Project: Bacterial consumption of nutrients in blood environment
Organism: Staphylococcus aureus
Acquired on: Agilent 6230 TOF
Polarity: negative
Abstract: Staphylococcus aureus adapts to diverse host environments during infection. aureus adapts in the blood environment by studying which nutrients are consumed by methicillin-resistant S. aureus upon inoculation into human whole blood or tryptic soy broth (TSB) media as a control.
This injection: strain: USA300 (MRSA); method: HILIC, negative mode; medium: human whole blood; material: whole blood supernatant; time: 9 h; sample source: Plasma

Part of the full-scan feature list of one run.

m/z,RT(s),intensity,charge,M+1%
542.952,136,2.0e4,-,-
695.004,136,1.8e4,-,-
792.981,136,1.6e4,-,-
787.925,136,1.5e4,-,-
689.945,136,1.5e4,-,-
597.028,136,1.3e4,-,-
654.447,136,9.3e3,-,-
820.019,136,9.2e3,-,-
917.998,136,7.7e3,-,-
716.966,136,7.4e3,-,-
593.229,136,7.2e3,-,-
717.249,136,6.4e3,-,-
548.183,136,6.1e3,-,-
569.989,137,2.5e4,-,-
223.982,137,2.1e4,-,-
126.003,137,1.9e4,-,-
436.181,137,1.7e4,-,-
466.958,137,1.5e4,-,-
450.197,137,1.4e4,-,-
591.965,137,1.2e4,-,-
368.979,137,7.3e3,-,-
1015.992,137,7.1e3,-,-
493.998,137,6.5e3,-,-
564.933,138,2.6e4,-,-
296.008,138,1.9e4,-,-
419.937,138,1.4e4,-,-
640.930,138,1.3e4,-,-
765.944,138,1.1e4,-,-
912.941,138,9.8e3,-,-
885.904,138,9.5e3,-,-
700.905,138,8.7e3,-,-
1117.026,138,8.0e3,-,-
703.437,138,8.0e3,-,-
271.004,138,7.7e3,-,-
651.917,138,7.7e3,-,-
551.238,138,7.2e3,-,-
714.424,138,7.2e3,-,-
628.289,138,7.2e3,-,-
510.161,138,6.9e3,-,-
812.405,138,6.2e3,-,-
243.966,139,1.2e4,-,-
664.909,139,6.9e3,-,-
638.393,139,6.6e3,-,-
1058.913,139,6.4e3,-,-
439.919,140,2.9e4,-,-
341.942,140,2.1e4,-,-
340.054,140,1.8e4,-,-
760.887,140,1.4e4,-,-
157.005,140,9.3e3,-,-
782.869,140,6.9e3,-,-
438.033,141,1.5e4,-,-
697.315,141,7.9e3,-,-
559.877,141,7.9e3,-,-
400.076,141,6.4e3,-,-
880.845,141,6.0e3,-,-
554.252,142,1.5e4,-,-
639.305,142,1.2e4,-,-
733.850,142,9.9e3,-,-
352.962,142,9.5e3,-,-
464.311,142,9.4e3,-,-
667.326,142,8.5e3,-,-
447.201,142,7.5e3,-,-
602.214,142,6.5e3,-,-
461.209,142,6.2e3,-,-
483.121,143,2.6e4,-,-
755.832,143,1.5e4,-,-
562.289,143,1.5e4,-,-
453.141,143,9.2e3,-,-
649.262,143,8.4e3,-,-
614.274,143,7.3e3,-,-
154.968,144,1.5e4,-,-
235.990,144,7.2e3,-,-
682.333,144,6.2e3,-,-
560.272,145,1.3e4,-,-
511.940,145,1.1e4,-,-
197.025,145,1.0e4,-,-
428.857,145,1.0e4,-,-
288.996,145,8.8e3,-,-
653.309,145,8.5e3,-,-
497.300,145,7.5e3,-,-
187.942,145,6.3e3,-,-
110.979,146,1.5e4,-,-
535.224,146,1.5e4,-,-
526.832,146,1.1e4,-,-
596.295,146,8.9e3,-,-
523.089,146,7.0e3,-,-
683.319,146,6.7e3,-,-
632.797,146,6.0e3,-,-
610.799,147,1.7e4,-,-
505.169,147,1.2e4,-,-
367.104,147,9.4e3,-,-
253.002,147,8.9e3,-,-
289.001,147,8.7e3,-,-
646.792,147,8.5e3,-,-
625.259,147,7.8e3,-,-
669.321,147,6.5e3,-,-
254.031,147,6.1e3,-,-
239.056,147,6.0e3,-,-
512.824,148,3.1e4,-,-
1066.927,148,2.5e4,-,-
568.266,148,2.3e4,-,-
489.131,148,2.2e4,-,-
728.794,148,2.2e4,-,-
133.938,148,2.2e4,-,-
582.283,148,1.9e4,1,44
669.982,148,1.4e4,-,-
848.750,148,9.8e3,-,-
572.006,148,9.2e3,-,-
849.340,148,7.8e3,-,-
622.259,148,7.5e3,-,-
539.086,148,7.4e3,-,-
414.874,148,6.8e3,-,-
256.915,148,6.8e3,-,-
548.816,148,6.7e3,-,-
632.237,148,6.7e3,-,-
550.026,148,6.0e3,-,-
493.234,149,3.2e4,1,32
534.254,149,2.2e4,-,-
521.212,149,1.9e4,-,-
441.104,149,1.9e4,-,-
479.192,149,1.8e4,-,-
254.984,149,1.8e4,-,-
485.144,149,1.6e4,-,-
208.958,149,1.5e4,-,-
569.262,149,1.4e4,-,-
537.069,149,1.3e4,-,-
256.088,149,1.3e4,-,-
421.140,149,9.7e3,-,-
517.194,149,9.7e3,-,-
799.529,149,9.5e3,-,-
292.067,149,9.2e3,-,-
379.095,149,9.2e3,-,-
547.231,149,9.0e3,-,-
265.035,149,8.3e3,-,-
474.117,149,8.2e3,-,-
730.220,149,8.0e3,-,-
251.060,149,7.0e3,-,-
551.117,149,6.9e3,-,-
516.175,149,6.5e3,-,-
334.069,149,6.5e3,-,-
721.320,150,2.2e4,1,54
352.891,150,1.6e4,-,-
436.281,150,1.4e4,-,-
707.305,150,1.1e4,1,51
279.047,150,1.1e4,-,-
1037.989,150,1.0e4,-,-
509.074,150,8.0e3,-,-
549.238,150,7.9e3,-,-
219.046,150,6.9e3,-,-
475.195,150,6.6e3,-,-
432.856,150,6.3e3,-,-
627.081,150,6.2e3,-,-
693.255,151,2.3e4,1,38
749.351,151,1.8e4,1,53
434.862,151,1.7e4,-,-
503.157,151,1.6e4,1,51
334.883,151,1.4e4,-,-
252.909,151,1.1e4,-,-
250.057,151,1.1e4,-,-
111.003,151,1.1e4,-,-
499.160,151,9.6e3,-,-
532.253,151,9.6e3,-,-
457.118,151,8.4e3,-,-
291.044,151,7.1e3,-,-
472.140,151,6.1e3,-,-
735.336,152,2.6e4,1,52
196.939,152,2.4e4,-,-
142.927,152,2.3e4,-,-
277.033,152,2.0e4,-,-
146.923,152,2.0e4,-,-
750.776,152,1.8e4,-,-
652.798,152,1.4e4,-,-
130.948,152,1.3e4,-,-
757.484,152,1.3e4,1,65
312.057,152,1.2e4,-,-
192.955,152,1.2e4,-,-
426.162,152,1.2e4,-,-
794.210,152,1.1e4,-,-
765.211,152,1.0e4,-,-
676.263,152,1.0e4,-,-
252.913,152,1.0e4,-,-
595.278,152,9.6e3,-,-
763.368,152,9.3e3,1,56
393.113,152,9.2e3,-,-
554.822,152,8.9e3,-,-
353.209,152,8.4e3,-,-
600.268,152,7.9e3,-,-
1014.156,152,7.8e3,-,-
796.224,152,7.8e3,-,-
501.272,152,7.3e3,-,-
391.153,152,6.9e3,-,-
435.160,152,6.8e3,-,-
794.746,152,6.7e3,2,86
549.117,152,6.6e3,-,-
800.534,152,6.5e3,-,-
914.167,152,6.5e3,-,-
598.255,153,2.5e4,1,41
505.231,153,1.8e4,-,-
154.965,153,1.7e4,-,-
774.239,153,1.3e4,-,-
